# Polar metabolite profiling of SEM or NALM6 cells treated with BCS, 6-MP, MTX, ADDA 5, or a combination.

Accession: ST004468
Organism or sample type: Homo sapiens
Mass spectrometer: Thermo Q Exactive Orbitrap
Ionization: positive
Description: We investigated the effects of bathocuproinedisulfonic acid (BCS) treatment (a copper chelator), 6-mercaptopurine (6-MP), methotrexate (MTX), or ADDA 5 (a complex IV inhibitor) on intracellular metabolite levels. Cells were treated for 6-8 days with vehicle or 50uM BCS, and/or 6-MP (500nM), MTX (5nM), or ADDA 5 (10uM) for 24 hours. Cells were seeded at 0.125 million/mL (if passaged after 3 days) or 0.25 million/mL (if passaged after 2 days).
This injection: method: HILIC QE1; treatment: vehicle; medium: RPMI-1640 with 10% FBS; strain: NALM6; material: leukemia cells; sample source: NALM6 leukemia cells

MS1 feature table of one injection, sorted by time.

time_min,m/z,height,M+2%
2.48,176.081,8.9e5,-
2.48,333.155,8.6e5,-
2.48,295.092,8.0e5,-
2.48,184.060,7.6e5,-
2.48,237.098,5.8e5,-
2.48,222.087,5.5e5,-
2.48,408.140,5.0e5,-
2.48,233.092,4.3e5,-
2.48,249.087,4.1e5,-
2.48,208.015,4.0e5,-
2.48,357.119,3.9e5,-
2.48,181.097,3.8e5,-
2.48,394.070,3.2e5,-
2.48,238.064,3.1e5,-
2.48,238.118,3.0e5,-
2.48,330.053,2.8e5,-
2.48,537.191,2.5e5,-
2.48,290.113,2.3e5,-
2.48,142.122,2.2e5,-
2.48,154.050,2.0e5,-
2.51,211.107,2.9e5,-
2.51,221.055,2.4e5,-
2.51,140.034,2.1e5,-
2.51,179.063,1.9e5,-
2.54,138.078,8.1e5,-
2.54,208.108,7.9e5,-
2.54,101.034,2.9e5,-
2.54,87.055,2.4e5,-
2.54,350.098,2.3e5,-
2.54,102.091,2.0e5,-
2.56,270.102,8.6e5,-
2.56,358.367,8.2e5,-
2.56,135.055,7.1e5,-
2.56,393.069,6.7e5,-
2.56,221.092,6.5e5,-
2.56,179.081,6.2e5,-
2.56,236.103,6.1e5,-
2.56,171.112,6.0e5,-
2.56,224.102,5.6e5,-
2.56,191.081,5.3e5,-
2.56,341.117,4.9e5,-
2.56,107.060,4.2e5,-
2.56,349.150,4.1e5,-
2.56,289.129,3.9e5,-
2.56,293.113,3.4e5,-
2.56,555.110,3.4e5,-
2.56,119.060,3.3e5,-
2.56,815.633,3.2e5,-
2.56,217.108,3.2e5,-
2.56,152.070,3.2e5,-
2.56,235.107,3.0e5,-
2.56,356.036,2.9e5,-
2.56,271.055,2.9e5,-
2.56,692.557,2.9e5,-
2.56,344.171,2.9e5,-
2.56,178.061,2.8e5,-
2.56,859.602,2.6e5,-
2.56,214.107,2.4e5,-
2.56,494.086,2.4e5,-
2.56,150.067,2.2e5,-
2.56,277.081,1.8e5,-
2.56,413.022,1.7e5,-
2.56,103.086,1.6e5,-
2.59,721.506,9.1e5,-
2.59,127.086,7.1e5,-
2.59,168.088,6.7e5,-
2.59,340.144,5.7e5,-
2.59,506.257,5.2e5,-
2.59,475.074,4.9e5,-
2.59,170.117,4.3e5,-
2.59,193.078,3.9e5,-
2.59,324.064,3.7e5,-
2.59,199.071,3.3e5,-
2.59,109.076,3.3e5,-
2.59,502.243,3.1e5,-
2.59,356.167,3.0e5,-
2.59,445.176,2.9e5,-
2.59,226.118,2.4e5,-
2.59,449.112,2.3e5,-
2.59,148.087,2.0e5,-
2.59,120.102,1.8e5,-
2.62,518.256,8.5e5,-
2.62,138.055,7.6e5,-
2.62,351.064,5.6e5,-
2.62,378.169,3.1e5,-
2.62,559.058,2.7e5,-
2.62,386.162,2.7e5,-
2.62,522.252,2.4e5,-
2.62,792.552,2.3e5,-
2.62,113.107,2.2e5,-
2.62,241.118,1.9e5,-
2.62,251.185,1.7e5,-
2.62,347.134,1.7e5,-
2.64,363.166,5.3e5,-
2.64,192.076,2.4e5,-
2.67,138.091,6.4e5,-
2.67,168.123,6.4e5,-
2.67,130.086,6.1e5,-
2.67,659.074,5.2e5,-
2.67,525.099,4.3e5,-
2.67,461.358,3.6e5,-
2.67,397.089,3.4e5,-
2.67,89.060,3.0e5,-
2.67,277.129,2.9e5,-
2.67,631.079,2.9e5,-
2.67,188.128,2.2e5,-
2.67,181.026,2.0e5,-
2.67,223.071,2.0e5,-
2.67,218.092,1.8e5,-
2.67,337.113,1.7e5,-
2.67,268.100,1.6e5,-
2.67,128.034,1.5e5,-
2.67,97.076,1.3e5,-
2.70,151.050,6.0e5,-
2.70,194.092,5.7e5,-
2.70,124.096,5.3e5,-
2.70,104.070,2.0e5,-
2.70,84.044,1.9e5,-
2.72,199.107,9.3e5,-
2.72,229.070,8.7e5,-
2.72,283.092,6.0e5,-
2.72,246.169,4.4e5,-
2.72,444.379,4.0e5,-
2.72,438.220,3.9e5,-
2.72,169.133,3.4e5,-
2.72,183.112,1.4e5,-
2.75,225.086,9.6e5,-
2.75,352.113,2.9e5,-
2.75,208.154,2.7e5,-
2.75,110.060,1.7e5,-
2.75,228.232,1.4e5,-
2.78,172.152,2.5e5,-
2.81,188.055,3.0e5,-
2.81,114.055,1.5e5,-
2.83,299.087,3.9e5,-
2.83,193.060,3.0e5,-
2.83,451.026,2.9e5,-
2.83,117.066,2.5e5,-
2.83,307.038,2.3e5,-
2.83,101.034,2.0e5,-
2.83,341.043,1.8e5,-
2.83,310.102,1.4e5,-
2.83,103.086,1.2e5,-
2.86,227.102,8.8e5,-
2.86,126.093,8.8e5,-
2.86,124.123,8.7e5,-
2.86,212.102,6.8e5,-
2.86,124.051,5.2e5,-
2.86,170.044,5.0e5,-
2.86,154.097,4.9e5,-
2.86,355.063,3.9e5,-
2.86,226.070,3.5e5,-
2.86,281.113,2.9e5,-
2.86,280.129,2.7e5,-
2.86,278.074,2.7e5,-
2.86,124.073,2.4e5,-
2.86,180.065,2.3e5,-
2.86,135.080,2.1e5,-
2.86,136.021,2.0e5,-
2.86,158.117,1.4e5,-
2.86,119.081,1.4e5,-
2.86,157.133,1.4e5,-
2.89,190.061,3.2e5,-
2.89,349.096,3.1e5,-
2.89,207.124,2.3e5,-
2.89,238.089,2.0e5,-
2.89,203.081,1.9e5,-
2.89,465.075,1.8e5,-
2.89,194.045,1.5e5,-
2.89,253.118,1.5e5,-
2.91,327.118,7.9e5,-
2.91,721.506,4.0e5,-
2.91,237.087,3.1e5,-
2.91,351.166,3.0e5,-
2.91,324.118,2.3e5,-
2.91,468.107,2.0e5,-
2.91,96.044,1.9e5,-
2.91,364.059,1.7e5,-
2.91,134.081,1.5e5,-
2.94,443.092,7.7e5,-
2.94,418.070,6.5e5,-
2.94,152.082,5.2e5,-
2.94,196.108,5.1e5,-
2.94,411.096,4.9e5,-
2.94,239.102,4.4e5,-
2.94,435.219,4.3e5,-
2.94,329.134,2.6e5,-
2.94,298.139,2.6e5,-
2.94,210.087,2.6e5,-
2.94,421.135,2.5e5,-
2.94,112.087,2.5e5,-
2.94,255.097,2.3e5,-
2.94,158.081,2.1e5,-
2.94,326.134,1.9e5,-
2.94,112.075,1.8e5,-
2.94,522.251,1.7e5,-
2.94,98.047,1.6e5,-
2.94,270.096,1.6e5,-
2.94,265.081,1.5e5,-
2.94,152.034,1.5e5,-
